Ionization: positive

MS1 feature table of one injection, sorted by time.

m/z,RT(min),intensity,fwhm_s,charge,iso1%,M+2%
594.605,15.57,5.6e1,4,-,-,-
165.994,15.57,3.7e1,2,-,-,-
551.549,15.57,3.5e1,4,-,-,-
558.502,15.57,2.0e1,13,-,-,-
468.448,15.57,2.0e1,2,-,-,-
137.967,15.57,1.7e1,12,-,-,-
579.574,15.58,4.4e1,6,-,-,-
534.517,15.58,4.4e1,4,-,-,-
115.968,15.58,4.2e1,16,-,-,-
614.558,15.58,3.8e1,4,-,-,-
512.524,15.58,3.7e1,4,-,-,-
704.712,15.58,2.7e1,4,-,-,-
535.508,15.58,2.7e1,12,-,-,-
603.570,15.58,2.6e1,4,-,-,-
718.729,15.58,2.1e1,8,-,-,-
399.325,15.58,1.4e1,3,-,-,-
465.278,15.58,1.0e1,3,-,-,-
313.280,15.59,6.1e1,8,-,-,-
554.565,15.59,5.9e1,4,-,-,-
630.601,15.59,3.8e1,5,-,-,-
617.593,15.59,3.3e1,6,-,-,-
146.981,15.59,2.9e1,8,-,-,-
615.551,15.59,2.5e1,5,-,-,-
182.193,15.59,2.2e1,13,-,-,-
687.667,15.59,1.9e1,6,-,-,-
927.275,15.59,1.5e1,4,-,-,-
337.283,15.59,1.2e1,6,-,-,-
507.270,15.59,5.7e1,6,-,-,-
622.629,15.59,4.9e1,12,-,-,-
664.692,15.59,4.3e1,5,-,-,-
621.628,15.59,3.4e1,9,-,-,-
656.621,15.59,3.1e1,10,-,-,-
244.894,15.59,1.7e1,5,-,-,-
336.319,15.59,1.4e1,4,-,-,-
715.706,15.59,1.1e1,5,-,-,-
554.576,15.60,6.3e1,9,-,-,-
508.500,15.60,4.5e1,6,-,-,-
223.991,15.60,4.2e1,24,-,-,-
563.538,15.60,3.2e1,4,-,-,-
103.960,15.60,2.8e1,5,-,-,-
357.265,15.60,2.3e1,13,-,-,-
505.252,15.60,2.0e1,9,-,-,-
604.582,15.61,5.9e1,7,-,-,-
182.964,15.61,5.4e1,11,-,-,-
636.644,15.61,4.7e1,4,-,-,-
453.790,15.61,3.0e1,5,-,-,-
532.494,15.61,3.0e1,4,-,-,-
114.016,15.61,2.5e1,5,-,-,-
677.663,15.61,2.1e1,7,-,-,-
156.989,15.61,1.6e1,6,-,-,-
638.659,15.62,4.8e1,4,-,-,-
631.583,15.62,3.5e1,3,-,-,-
556.590,15.62,2.3e1,4,-,-,-
102.089,15.62,2.2e1,4,-,-,-
430.428,15.62,1.5e1,4,-,-,-
643.597,15.62,1.5e1,4,-,-,-
561.526,15.63,2.8e1,9,-,-,-
651.660,15.63,2.5e1,9,-,-,-
528.554,15.63,2.4e1,12,-,-,-
247.880,15.63,1.2e1,4,-,-,-
609.617,15.64,3.6e1,6,-,-,-
570.495,15.64,2.6e1,4,-,-,-
647.628,15.64,2.3e1,9,-,-,-
639.675,15.64,2.2e1,3,-,-,-
675.658,15.64,2.0e1,4,-,-,-
574.533,15.64,4.6e1,8,-,-,-
584.614,15.64,2.8e1,8,-,-,-
587.549,15.64,2.4e1,4,-,-,-
334.309,15.64,1.5e1,6,-,-,-
140.961,15.64,1.2e1,3,-,-,-
582.593,15.65,5.7e1,4,-,-,-
186.984,15.65,4.9e1,5,-,-,-
662.668,15.65,4.4e1,5,-,-,-
635.640,15.65,3.2e1,8,-,-,-
649.650,15.65,3.2e1,6,-,-,-
686.661,15.65,3.1e1,12,-,-,-
633.624,15.65,2.7e1,4,-,-,-
138.981,15.65,2.2e1,9,-,-,-
530.469,15.65,1.7e1,3,-,-,-
543.565,15.65,1.3e1,7,-,-,-
101.967,15.65,1.2e1,6,-,-,-
618.603,15.66,6.5e1,9,-,-,-
576.553,15.66,5.8e1,5,-,-,-
636.650,15.66,4.7e1,5,-,-,-
676.692,15.66,3.8e1,7,-,-,-
165.992,15.66,2.7e1,12,-,-,-
103.957,15.66,2.1e1,6,-,-,-
622.638,15.67,5.8e1,6,-,-,-
549.528,15.67,3.1e1,15,-,-,-
114.018,15.67,2.1e1,14,-,-,-
424.368,15.67,1.5e1,5,-,-,-
588.558,15.68,5.7e1,14,-,-,-
634.640,15.68,4.8e1,3,-,-,-
637.652,15.68,3.3e1,8,-,-,-
337.276,15.68,1.4e1,5,-,-,-
458.476,15.68,1.0e1,4,-,-,-
526.542,15.69,4.3e1,8,-,-,-
614.567,15.69,3.5e1,5,-,-,-
506.472,15.69,3.0e1,13,1,50,-
518.483,15.69,2.7e1,3,-,-,-
